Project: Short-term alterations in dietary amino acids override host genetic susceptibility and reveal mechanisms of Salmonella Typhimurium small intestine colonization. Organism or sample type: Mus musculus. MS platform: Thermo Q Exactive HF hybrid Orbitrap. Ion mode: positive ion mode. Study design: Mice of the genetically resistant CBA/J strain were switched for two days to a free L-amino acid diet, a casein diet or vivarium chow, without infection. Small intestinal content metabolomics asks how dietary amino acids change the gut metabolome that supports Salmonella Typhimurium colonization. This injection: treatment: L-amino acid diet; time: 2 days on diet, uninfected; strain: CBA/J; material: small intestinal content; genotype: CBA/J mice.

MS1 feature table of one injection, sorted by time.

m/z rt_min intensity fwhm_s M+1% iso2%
369.1559 1.89 7.9e5 4 23 -
102.1278 1.90 6.0e5 11 - -
300.2016 1.91 9.7e5 8 - -
806.5695 1.91 7.0e5 14 - -
344.2278 1.91 8.8e5 8 17 -
92.0372 1.91 7.9e5 5 - -
239.1489 1.92 2.6e6 8 11 -
196.1262 1.92 9.8e5 7 - -
256.1754 1.92 9.6e5 8 - -
432.2803 1.92 5.7e5 7 - -
245.1496 1.93 6.6e5 6 - -
388.2539 1.93 7.1e5 8 15 -
212.1493 1.94 8.5e5 7 9 -
614.4262 1.95 1.4e6 6 33 8
329.1706 1.96 2.5e6 4 17 -
656.2747 1.96 7.1e5 7 40 -
520.2704 1.98 5.7e5 12 - -
480.3449 1.98 5.2e5 7 - -
480.2778 1.99 8.8e5 14 - -
628.4055 1.99 6.3e5 10 - -
151.0966 1.99 1.7e6 7 - -
298.0968 2.00 8.3e5 9 - -
168.1231 2.00 5.8e5 7 - -
79.0215 2.01 1.9e6 1 - -
593.3335 2.01 6.9e5 11 32 -
233.0955 2.02 8.3e5 7 - -
782.5692 2.03 3.6e6 13 48 -
568.3398 2.04 2.2e6 10 36 -
808.5853 2.04 5.7e5 12 54 19
79.0215 2.04 2.2e6 2 - -
204.1054 2.05 5.5e5 10 - -
79.0215 2.06 2.2e6 2 - -
551.3900 2.06 1.4e6 12 - -
546.3548 2.06 1.9e6 15 - -
184.0734 2.06 1.4e6 6 - -
536.3712 2.06 7.9e5 13 - -
529.2939 2.06 6.6e5 14 - -
544.3396 2.07 3.9e6 15 34 -
548.3710 2.07 2.8e6 12 31 -
516.3000 2.07 1.5e6 11 - -
509.2877 2.07 6.3e5 9 - -
524.3938 2.08 8.6e5 9 - -
485.2874 2.09 2.2e6 12 - -
578.4181 2.09 5.8e5 7 - -
547.3579 2.09 6.8e5 16 16 -
535.3129 2.10 5.9e5 11 17 -
536.3252 2.11 9.3e5 14 - -
534.3094 2.11 2.0e6 13 - -
524.3472 2.11 6.3e5 7 - -
486.2906 2.11 6.0e5 11 - -
552.4027 2.12 1.5e6 8 32 -
192.0689 2.12 8.5e5 5 - -
517.3113 2.12 5.5e5 13 - -
514.3027 2.12 9.9e5 12 - -
342.2022 2.12 5.6e5 6 - -
511.3590 2.14 2.1e6 14 - -
467.2765 2.14 8.1e5 12 - -
144.0656 2.14 5.1e5 6 - -
538.3866 2.14 2.7e6 12 - -
704.5781 2.14 1.0e6 10 22 -
513.2993 2.15 3.3e6 12 - -
131.0906 2.15 8.0e5 13 - -
703.5746 2.15 2.5e6 10 - -
539.3901 2.15 8.4e5 11 - -
542.3238 2.16 6.7e5 13 - -
466.3289 2.16 5.5e5 10 37 -
127.0501 2.16 1.3e6 2 - -
760.5755 2.18 1.0e6 14 - -
527.3800 2.18 9.3e5 14 - -
785.5886 2.18 7.4e5 17 - -
991.6717 2.18 7.1e5 7 - -
1019.7030 2.18 5.4e5 7 - -
540.3770 2.19 5.2e5 10 - -
122.0963 2.20 5.8e5 9 - -
538.4233 2.20 8.7e5 6 35 -
402.2849 2.21 8.6e5 9 - -
184.0734 2.21 1.9e6 9 9 -
124.9998 2.21 5.2e5 12 - -
124.0828 2.22 1.8e6 13 - -
508.3397 2.22 1.3e6 12 - -
104.1070 2.22 6.1e5 13 - -
438.2976 2.22 5.4e5 12 - -
518.3232 2.22 2.6e6 9 - -
124.0843 2.22 9.2e5 12 - -
514.2658 2.22 8.3e5 8 38 -
493.5503 2.22 7.0e5 13 - -
499.1527 2.22 6.6e5 13 - -
784.5855 2.22 1.4e6 15 - -
74.0964 2.23 2.9e6 4 - -
494.3243 2.25 3.8e6 13 28 -
496.3120 2.25 8.1e5 11 - -
127.0502 2.25 3.6e6 7 - -
510.3919 2.25 1.4e6 9 - -
508.3761 2.25 9.4e5 12 - -
995.6355 2.25 6.6e5 9 - -
102.1278 2.26 9.8e5 16 - -
557.2607 2.26 5.8e5 9 - -
74.0964 2.28 2.4e6 1 - -
522.2864 2.28 8.4e5 23 - -
556.2576 2.29 1.9e6 9 - -
92.0372 2.29 9.2e5 29 - -
74.0964 2.29 2.6e6 2 - -
522.3371 2.29 1.8e6 5 22 -
482.3606 2.29 1.5e6 12 - -
468.1802 2.31 5.3e5 6 - -
332.2082 2.33 1.2e6 12 12 -
503.3033 2.34 5.4e5 14 49 -
238.1074 2.34 8.1e5 9 - -
497.2763 2.35 3.8e6 14 - -
480.3086 2.35 2.6e6 14 - -
561.3371 2.35 6.3e5 7 - -
1001.6065 2.36 8.9e5 12 - -
498.2687 2.36 5.9e5 14 - -
498.2790 2.36 5.1e5 13 20 -
502.3103 2.36 1.9e6 15 - -
995.5692 2.36 1.5e6 12 64 -
981.6207 2.36 1.3e6 10 55 -
140.0536 2.36 1.2e6 2 - -
484.3303 2.36 1.0e6 12 - -
481.3118 2.38 6.4e5 14 - -
74.0964 2.39 2.3e6 4 - -
121.0396 2.39 6.9e5 2 - -
1000.6039 2.40 2.5e6 14 - -
638.3470 2.40 9.2e5 6 37 -
468.3085 2.40 1.6e6 13 - -
1014.5831 2.40 9.5e5 15 - -
496.3753 2.40 8.8e5 6 34 -
581.3548 2.40 8.1e5 16 - -
246.1602 2.40 6.9e5 13 - -
573.3571 2.41 5.3e5 16 - -
580.3514 2.42 2.6e6 18 - -
478.2928 2.42 7.8e5 15 - -
457.3384 2.42 5.8e5 13 - -
533.3161 2.43 2.4e6 19 13 -
468.3449 2.43 1.6e6 9 27 -
575.3728 2.43 5.2e5 14 - -
533.3057 2.43 2.0e6 23 - -
1030.6064 2.43 6.5e5 13 - -
621.2654 2.43 7.3e5 7 40 10
455.2962 2.44 1.2e6 13 - -
1013.5798 2.44 1.5e6 16 - -
346.1972 2.46 7.8e5 7 18 -
74.0964 2.47 2.4e6 4 - -
205.0643 2.48 1.3e6 13 - -
151.0754 2.48 1.1e6 8 12 -
556.3302 2.48 9.1e5 14 - -
480.2781 2.48 8.9e5 17 29 10
811.6039 2.48 7.2e5 12 - -
478.2624 2.48 5.9e5 18 - -
761.5885 2.50 5.1e5 14 - -
358.2699 2.51 6.5e5 10 26 -
810.6006 2.52 1.3e6 13 - -
760.5856 2.52 1.2e6 15 - -
317.1894 2.53 1.7e6 13 18 -
399.2238 2.53 7.0e5 9 - -
74.0964 2.53 2.8e6 4 - -
504.3183 2.54 1.1e6 14 - -
74.0964 2.57 3.1e6 3 - -
159.0475 2.62 6.2e5 2 - -
925.5200 2.62 1.2e6 7 47 -
177.0774 2.64 1.6e6 9 7 6
942.5464 2.64 5.9e5 7 - -
159.0475 2.65 7.0e5 4 8 -
100.1122 2.67 6.1e5 9 - -
261.1445 2.69 2.8e6 2 14 -
276.1264 2.69 8.1e5 10 15 -
786.6006 2.70 2.3e6 33 - -
204.1232 2.71 6.8e5 8 12 -
136.0619 2.71 2.4e6 1 - -
132.1019 2.71 6.6e5 6 8 -
261.1445 2.72 3.4e6 2 - -
466.3164 2.72 1.5e6 8 - -
787.6039 2.72 1.2e6 32 - -
102.1278 2.73 5.7e5 10 - -
92.0372 2.74 7.9e5 2 - -
483.3429 2.74 7.6e5 8 31 -
246.1701 2.75 3.6e6 9 - -
536.2652 2.75 8.5e5 12 36 -
512.2468 2.75 5.1e5 5 22 -
247.1734 2.77 5.3e5 9 - -
132.0656 2.78 5.3e5 5 - -
92.0372 2.78 7.4e5 2 - -
720.3086 2.79 6.0e5 7 40 -
373.2081 2.80 7.1e5 7 - -
765.3849 2.80 6.8e5 7 41 -
252.1168 2.81 7.2e5 7 - -
97.0762 2.81 5.2e5 3 - -
253.1067 2.82 1.8e6 11 - -
102.1278 2.82 5.8e5 6 - -
97.0762 2.84 5.8e5 3 9 -
344.2067 2.84 5.3e5 8 - -
92.0372 2.84 7.5e5 3 - -
134.1175 2.86 8.5e5 1 - -
97.0762 2.87 5.4e5 3 - -
176.0741 2.87 1.0e6 2 - -
134.1176 2.89 2.4e6 2 - -
176.0741 2.90 9.6e5 5 - -
116.0705 2.91 5.1e5 26 - -
134.1176 2.91 3.2e6 2 8 -
134.1176 2.93 3.8e6 2 - -
